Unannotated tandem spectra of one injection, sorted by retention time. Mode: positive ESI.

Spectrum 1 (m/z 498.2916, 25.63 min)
mz,intensity
498.2899,100
495.1161,46
481.2856,45
477.2720,59
475.7441,52
463.2675,61
463.1298,64
462.9373,47
458.8349,44
453.2595,43
441.1159,43
436.8165,51
435.1806,52
419.7440,43
398.7676,47
397.1334,48
392.4004,54
376.8839,43
339.2258,47
323.2100,43
309.2331,52
307.2119,44
289.0448,45
287.9674,55
279.0551,45
277.1649,66
271.1596,42
261.1105,54
231.1001,48
230.1278,48
205.1394,58
201.9592,46
198.1344,52
191.1081,49
147.0990,49
103.0815,68

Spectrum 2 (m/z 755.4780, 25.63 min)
mz,intensity
755.4887,31
753.4476,16
744.4252,12
732.5912,20
726.5436,10
725.1668,17
707.0911,14
704.1542,28
698.5039,17
685.2036,25
684.1942,19
662.7436,21
662.1448,16
655.7032,12
646.1859,18
644.7714,12
630.2170,25
619.6739,16
586.5103,19
585.2685,17
578.5149,14
575.5153,18
564.4495,3
544.7916,23
521.4559,3
518.5720,12
478.4760,3
421.2281,17
361.2305,14
270.1880,28
235.1471,10
184.0754,100
142.0496,16
106.1259,21

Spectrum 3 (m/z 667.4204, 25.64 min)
mz,intensity
667.4267,100
642.4509,21
641.2368,21
631.4756,21
609.1607,20
600.7487,23
587.2569,18
569.8194,29
529.1990,19
517.7935,21
515.4162,29
513.9996,20
513.6030,30
497.2066,24
494.2006,19
484.4797,28
440.7819,17
431.2613,18
408.4066,30
383.7280,23
374.7637,23
369.2679,18
329.1606,27
291.8406,21
242.9868,25
232.0745,20
231.1515,31
208.9590,17
195.1147,32
194.9981,24
147.0941,24
133.0994,18
133.0833,24
127.0806,24
116.9892,23
114.0655,24

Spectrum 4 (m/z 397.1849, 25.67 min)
mz,intensity
397.1820,100
395.2252,28
395.1679,22
394.6764,23
394.0959,23
379.3327,23
373.2831,26
366.8911,29
365.6924,22
364.7462,28
360.8980,24
353.8986,22
346.8624,21
346.2310,25
339.2161,36
337.2083,38
291.1169,25
290.8868,21
269.1202,25
262.8839,22
261.8758,24
259.9455,22
249.0936,22
245.9559,23
222.1028,23
221.1910,24
215.8969,21
173.0402,26
171.0268,28
163.0198,21
147.0676,25
146.0587,23
130.0046,22
125.0009,33
107.0847,23
96.9924,20

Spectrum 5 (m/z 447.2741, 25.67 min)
mz,intensity
447.2752,100
441.2453,27
440.8445,20
433.2406,24
430.8606,20
430.2419,25
416.2152,26
400.2700,27
390.3587,19
390.2472,21
389.2422,35
385.0223,21
363.3121,22
363.0771,19
358.8610,19
349.9073,21
348.4285,20
345.0702,28
339.2258,30
336.0580,19
321.2076,20
320.6982,23
292.9048,19
285.0056,21
260.1667,24
247.0849,24
198.1315,23
189.1312,26
177.1527,24
173.0140,24
169.1156,26
153.1259,30
145.0490,20

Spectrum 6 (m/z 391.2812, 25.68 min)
mz,intensity
391.2841,18
389.7335,27
389.2375,100
380.7928,19
380.2691,19
375.8693,20
373.2749,28
372.2504,23
359.8788,18
356.2619,33
349.8738,20
345.0258,20
342.3606,20
338.9365,19
338.8743,23
336.8770,19
311.8893,22
300.8946,24
292.1191,17
284.1469,23
233.1351,19
224.1254,17
205.1764,23
200.1547,18
198.8936,19
193.1587,20
181.1207,20
175.1707,24
161.1288,18
159.1284,23
149.0201,20
147.1110,18
145.0999,19
138.0960,28
107.0867,24
93.0711,20

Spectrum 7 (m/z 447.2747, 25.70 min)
mz,intensity
447.2707,100
445.2718,27
437.2654,21
437.0243,32
432.8979,23
428.2643,36
415.4934,22
404.4619,27
400.7594,27
399.8444,38
398.4222,23
392.9401,30
389.2358,43
382.0316,23
381.1226,28
375.8345,36
371.2650,20
359.2265,25
357.8334,19
348.2652,20
339.2111,20
322.2097,22
319.3677,36
317.1471,22
316.3933,21
277.0689,23
275.1261,21
268.1165,26
264.1751,27
226.1154,25
177.1130,23
166.0960,30
133.0894,23
130.0272,30
116.1198,24
67.9779,34

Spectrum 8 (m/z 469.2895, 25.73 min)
mz,intensity
469.2894,100
466.2202,27
455.9091,34
452.5526,23
447.8568,29
445.7427,24
432.2735,26
431.2653,25
428.8376,23
428.3178,25
419.2185,31
416.8767,31
414.1286,32
413.1419,27
412.8590,22
409.9189,23
406.8970,29
394.7751,27
390.9049,25
388.9064,27
386.8543,31
371.2689,25
362.9710,27
343.0379,31
332.9449,22
293.1906,33
241.1521,22
227.7959,29
192.1347,27
167.1252,36
154.1167,34

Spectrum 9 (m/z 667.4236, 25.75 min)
mz,intensity
667.4185,100
649.3538,11
626.6279,11
609.7447,17
603.7398,16
598.7228,17
592.8403,23
589.7216,11
573.2800,17
568.4767,12
563.5237,17
524.7620,17
492.7737,17
490.7762,12
487.6974,12
477.2849,18
449.2592,14
407.1657,15
396.8916,19
379.3584,17
335.0963,11
326.1874,17
325.2364,14
317.1152,13
276.1561,16
253.1616,10
235.9435,12
226.1752,21
208.0000,13
204.1352,18
200.1237,17
141.1433,14
133.0810,16
124.1123,19

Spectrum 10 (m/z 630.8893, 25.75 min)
mz,intensity
630.8849,100
628.8232,17
628.3845,27
627.9974,29
627.4196,18
619.3767,18
611.7322,18
608.3461,19
606.8257,18
604.7761,19
603.7740,24
598.3725,17
580.4581,17
555.2045,17
535.6360,17
524.2930,19
521.4603,25
518.2911,24
488.3432,24
483.3248,18
471.3002,22
455.4082,20
431.2818,17
411.0267,17
395.2651,17
388.6829,28
365.2475,18
362.9293,21
318.6964,20
274.1507,22
235.1623,25
218.9756,17
177.9714,20
145.1208,20
143.0466,18
133.0902,21

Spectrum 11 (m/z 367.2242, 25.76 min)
mz,intensity
365.2247,84
365.1373,57
364.7043,61
364.2184,74
362.3424,67
360.1277,61
358.1381,59
343.3657,59
343.2552,67
327.3232,57
325.8642,70
320.1250,74
319.8974,74
313.1793,62
307.9022,90
302.9484,70
299.8916,69
297.0918,75
288.1023,93
283.1790,54
282.8746,82
274.1474,59
262.9323,69
254.8666,67
250.9266,82
250.8730,75
241.1336,100
238.9125,59
229.1243,74
227.2050,62
216.0693,77
184.0682,62
183.9630,69
173.1343,59
147.1110,77
135.1142,93

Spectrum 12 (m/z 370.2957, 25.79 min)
mz,intensity
370.2942,100
367.7214,21
354.9073,20
344.8555,23
330.8831,26
330.3842,22
328.6552,19
325.8997,26
323.2273,19
319.8614,19
318.9268,24
318.8629,23
317.9014,24
304.7731,25
298.1891,23
282.0989,26
274.1701,25
263.0803,19
258.0985,20
250.9389,19
248.8925,21
241.8656,25
233.2175,21
226.0463,24
209.1830,20
198.9886,22
179.1855,20
177.1233,19
162.9434,38
161.1311,24
159.1257,19
133.0992,19
133.0671,20
131.0539,25
104.1014,18
103.0410,22

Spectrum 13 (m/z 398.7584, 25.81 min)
mz,intensity
398.7551,46
397.2303,45
397.1798,73
396.8967,89
396.7528,45
396.2441,60
395.8855,49
395.2172,49
389.2157,44
381.2541,47
379.8887,50
377.3853,47
375.1929,51
372.0427,41
371.2837,50
368.0532,50
357.8796,48
357.2201,41
339.2230,50
338.2115,100
333.1223,46
332.9698,55
332.1503,50
330.3878,41
329.9940,44
322.2307,46
319.2019,84
313.2000,41
302.3722,44
299.1101,43
274.9477,43
271.1592,67
203.0738,46
163.0145,47
132.9478,51
119.0867,44

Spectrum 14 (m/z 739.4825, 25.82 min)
mz,intensity
739.4742,100
727.4371,23
720.8235,18
683.7608,28
674.9088,18
671.2409,27
668.4053,18
660.6652,29
656.3840,19
654.7701,36
643.8461,18
641.7690,31
641.4114,28
638.3733,22
629.2175,24
627.1741,18
613.7269,20
583.5653,19
575.3039,18
520.7782,19
509.2892,23
507.2002,26
491.2862,19
486.9501,24
473.1399,23
418.2003,21
406.7396,22
378.7110,20
351.7128,28
338.8661,24
337.2100,20
313.1399,20
191.0801,27
184.0693,20
155.0904,26
129.0854,28

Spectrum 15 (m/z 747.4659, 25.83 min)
mz,intensity
744.9551,43
744.7814,39
743.1381,36
732.8208,52
726.3488,48
716.1704,49
692.6234,64
684.1300,51
683.6828,49
653.7580,41
651.9239,62
649.9554,43
644.7294,57
640.7368,46
633.7846,100
617.8471,49
608.3448,41
604.2614,57
588.7694,52
585.3824,62
561.3580,45
556.8255,80
472.8890,42
419.3804,42
393.2191,59
347.8711,65
337.2721,54
293.0708,41
245.0766,59
232.1042,68
224.9950,38
177.1046,59
152.0742,48
133.0784,58
125.1287,61
111.0066,57

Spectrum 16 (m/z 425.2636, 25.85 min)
mz,intensity
425.2605,100
423.3398,37
418.3184,33
417.8467,36
408.6629,46
407.8755,37
377.8835,33
377.1628,34
375.8954,36
375.8685,33
369.2021,33
368.1941,36
367.8660,55
362.8150,33
349.9735,35
337.2101,37
329.3691,33
325.8923,41
312.1204,32
307.9086,41
295.0520,36
293.8714,37
292.2987,37
285.2569,32
279.0976,46
271.1525,48
238.1320,50
234.0106,41
233.9072,35
231.0905,33
220.9215,44
201.1119,36
172.0760,40
168.0928,37
154.1040,45
131.0675,43

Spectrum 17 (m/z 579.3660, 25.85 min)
mz,intensity
576.3156,71
561.3582,45
556.3378,78
555.7986,64
552.8632,62
547.7601,54
542.8314,46
542.3397,51
530.7909,44
518.4214,52
466.4769,61
463.7966,58
441.2361,51
441.0481,76
438.8251,47
432.0783,49
422.1991,46
398.9574,52
398.7588,41
383.8090,48
365.2126,65
353.1949,75
304.1861,73
260.1469,69
240.7535,40
238.1535,69
233.0595,54
209.1282,60
206.2454,54
195.1087,61
194.0962,49
189.1035,73
177.1073,53
162.1194,42
147.1083,44
133.0876,100

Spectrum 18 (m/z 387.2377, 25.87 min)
mz,intensity
387.2382,100
384.2144,48
368.9768,34
363.8688,32
362.2283,34
356.3523,50
355.0510,45
336.9109,41
334.9792,34
332.2263,27
330.0119,51
321.3817,44
319.1908,28
310.8672,38
307.9227,34
306.6748,36
297.9007,33
295.8211,50
288.1491,37
285.1697,31
273.1240,30
272.8743,29
269.1067,34
261.7048,42
261.1133,38
237.0746,34
234.9698,34
232.1255,43
231.0574,33
166.0752,39
158.0514,33
155.0608,30
154.9222,29
152.9559,30
125.0509,47
117.0557,33

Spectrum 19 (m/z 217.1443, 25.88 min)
mz,intensity
215.1026,57
209.9544,100
206.0228,37
200.9381,59
197.9969,43
193.0036,34
188.9641,50
187.8942,16
186.0887,28
185.9450,54
184.0788,36
174.9801,42
171.0343,41
166.0778,44
165.9266,42
158.9350,37
158.0514,13
151.9346,47
151.1122,36
147.0263,42
146.9155,43
134.9407,41
128.9838,31
97.0627,32

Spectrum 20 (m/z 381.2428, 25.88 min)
mz,intensity
381.2421,100
378.7229,38
368.3774,41
362.0580,29
359.8669,26
358.0021,38
357.1523,37
356.9532,34
356.1834,23
341.8635,30
331.2195,28
330.8614,28
325.8673,22
309.9778,36
302.8737,30
302.0506,22
298.1341,23
297.1770,25
291.8638,27
290.8896,25
277.9362,37
277.0717,22
275.1190,30
268.8882,25
240.2602,29
232.1801,25
230.9848,28
210.1013,22
195.9067,32
190.1276,26
167.0838,25
159.0955,26
153.1281,25
145.9434,23
91.0695,21
64.0936,34

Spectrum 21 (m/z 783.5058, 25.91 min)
mz,intensity
783.5114,100
781.5005,11
780.1891,11
769.1150,13
747.4215,12
745.8024,12
742.2932,10
727.4911,13
708.6768,11
692.7336,11
674.8058,15
658.4646,15
640.6969,11
635.3729,12
611.2471,10
603.5630,10
598.4736,10
578.5568,12
577.5480,10
564.9020,11
542.4955,9
533.1254,9
524.5060,9
523.4365,10
503.0131,10
447.2587,10
382.2408,9
370.9273,10
268.1616,13
222.0075,9
185.0945,11
184.0764,25
183.9223,10
178.1091,13
168.1418,13
133.0808,15

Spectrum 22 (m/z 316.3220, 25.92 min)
mz,intensity
316.3221,100
313.1227,9
307.7763,16
303.8921,20
299.8637,11
299.1484,15
297.2011,23
292.9724,21
290.3610,22
281.9153,18
279.1178,19
277.9165,12
272.8908,17
270.9268,13
270.9006,17
267.9175,13
261.1166,12
260.1118,18
259.9034,15
258.9170,20
257.9389,11
242.8997,17
241.1982,15
225.7475,12
225.2518,11
224.8014,16
203.0993,15
191.9691,20
186.0969,19
175.1546,14
148.0819,11
143.9493,24
121.0871,20
106.0827,15

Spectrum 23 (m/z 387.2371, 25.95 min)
mz,intensity
387.2343,100
385.4005,34
385.2015,24
385.1563,29
376.8025,32
372.8949,32
364.9130,30
362.8571,24
361.1773,32
354.8953,32
351.1952,45
348.8835,35
347.1674,32
344.8778,38
336.9112,24
331.1500,23
330.8761,25
329.8786,35
328.8970,24
326.9058,33
319.3782,24
298.8765,26
283.0952,44
278.7460,32
272.9107,23
264.2589,26
255.1014,26
231.1211,27
231.0546,25
230.9367,23
228.0209,35
209.8653,28
190.9512,32
168.0698,38
136.9137,33
133.0809,31

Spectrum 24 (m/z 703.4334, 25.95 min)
mz,intensity
703.4390,74
700.8281,40
681.3826,32
667.3427,36
661.4537,30
653.7133,28
652.7071,26
652.3769,23
645.6951,38
633.3853,23
628.6749,34
598.7614,25
584.8159,33
568.3721,25
530.7779,23
512.1660,21
506.4356,32
499.7767,36
429.1781,28
409.2908,25
375.2601,28
353.1393,21
337.2726,34
337.2215,25
322.1917,30
281.1547,30
249.1311,23
241.1149,31
230.1909,33
219.1579,40
191.1354,37
184.0763,100
159.1032,24
145.0728,23
133.0855,25
131.0996,31

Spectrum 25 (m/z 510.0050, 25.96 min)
mz,intensity
506.9817,100
506.7967,71
504.2855,65
503.3125,74
485.2543,79
480.3172,99
475.2884,62
472.9330,69
463.3220,79
461.2826,88
451.8039,65
448.4374,78
427.4168,79
426.9565,68
412.8668,69
359.2074,66
349.0372,68
335.1689,66
334.8595,65
319.8759,79
301.2186,65
296.1772,82
243.0610,72
224.1312,74
223.1202,88
217.1432,99
203.1108,69
199.1487,63
172.1023,90
160.1055,81
143.9350,74
131.0700,63

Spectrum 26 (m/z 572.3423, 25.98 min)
mz,intensity
569.8427,37
569.6718,38
563.3583,41
551.8312,33
550.8049,60
550.3118,100
543.3209,30
542.8344,31
542.3526,28
537.3306,35
524.4566,30
511.9051,34
509.2856,36
486.9071,32
482.2760,30
468.8555,28
460.8002,30
400.3572,29
377.8608,30
375.2255,34
351.2511,32
332.9374,32
322.8702,36
319.2112,35
313.2284,28
260.1665,46
251.1817,28
246.1460,46
236.1450,38
217.1286,37
202.1145,34
194.0827,35
191.1272,33
147.0964,39
130.1020,31
124.0857,35

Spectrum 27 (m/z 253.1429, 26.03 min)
mz,intensity
248.9398,16
239.9431,16
239.0968,15
238.9247,17
236.9800,17
236.9572,33
235.9404,26
234.9507,100
228.9497,21
226.9383,21
221.9219,20
216.9733,12
216.9406,48
216.0751,14
214.9126,18
213.9350,17
212.9270,27
209.8106,17
208.1405,13
202.0467,16
198.9276,32
196.9130,14
193.1143,19
189.8757,21
187.9816,16
185.8367,12
183.9495,22
181.0939,20
178.0748,16
176.9013,21
172.9721,16
167.9178,16
140.9166,16
137.0092,11
128.9930,20
125.1378,12

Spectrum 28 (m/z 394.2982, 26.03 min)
mz,intensity
394.2959,100
392.2229,24
387.2219,17
385.2367,15
379.2034,23
377.8918,23
371.2611,21
368.1107,19
367.3557,21
366.8986,17
359.1886,17
356.1839,28
355.2650,18
352.9115,21
341.2061,22
337.2070,17
332.9012,17
318.8667,17
316.8885,22
314.9164,20
306.8249,19
305.9687,24
299.1069,16
277.0952,29
266.9682,15
254.0418,26
251.1155,16
245.0678,21
240.0201,15
234.1996,25
231.0939,20
230.9398,21
229.1513,46
215.0387,21
210.9585,17
187.1021,14

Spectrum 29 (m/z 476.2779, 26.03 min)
mz,intensity
476.2762,100
470.3120,40
468.9417,29
463.5062,36
461.7484,40
458.2726,29
453.2338,32
450.9254,42
450.1783,32
431.1949,30
420.8403,45
419.4586,30
418.7096,35
410.1746,35
401.7191,29
380.3814,35
370.8742,29
360.2333,47
357.2279,31
351.2437,37
341.1620,40
290.1546,33
278.1919,41
276.1593,46
257.1222,29
217.0700,36
198.1370,29
190.1361,35
187.1130,36
184.0925,45
180.1132,43
180.0945,33
154.9348,34
124.9977,36

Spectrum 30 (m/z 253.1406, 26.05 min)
mz,intensity
253.1382,100
248.9490,30
246.9295,21
240.9605,23
236.9462,27
234.9498,70
232.9272,48
228.0448,35
223.9734,19
221.0843,34
218.9489,23
217.9467,29
216.9440,57
214.9168,27
213.9203,25
213.0951,22
212.9413,42
209.1255,29
199.1177,23
198.9318,43
193.9413,23
187.1101,21
181.0777,22
177.1366,24
167.9203,22
167.0402,21
158.9201,26
156.9759,21
151.9053,30
149.8074,20
139.0063,28
136.9323,25
132.9983,26
124.0834,28
120.0849,23
101.0044,23

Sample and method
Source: Mus musculus
Instrument: maXis
Study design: Mass spectrometry of mouse samples from a maternal immune stimulation model of autism. Samples cover feces, intestine, cecum, brain and serum, plus plant feed and control runs.
Material: serum
Study: Autism MIA mouse model 20140808
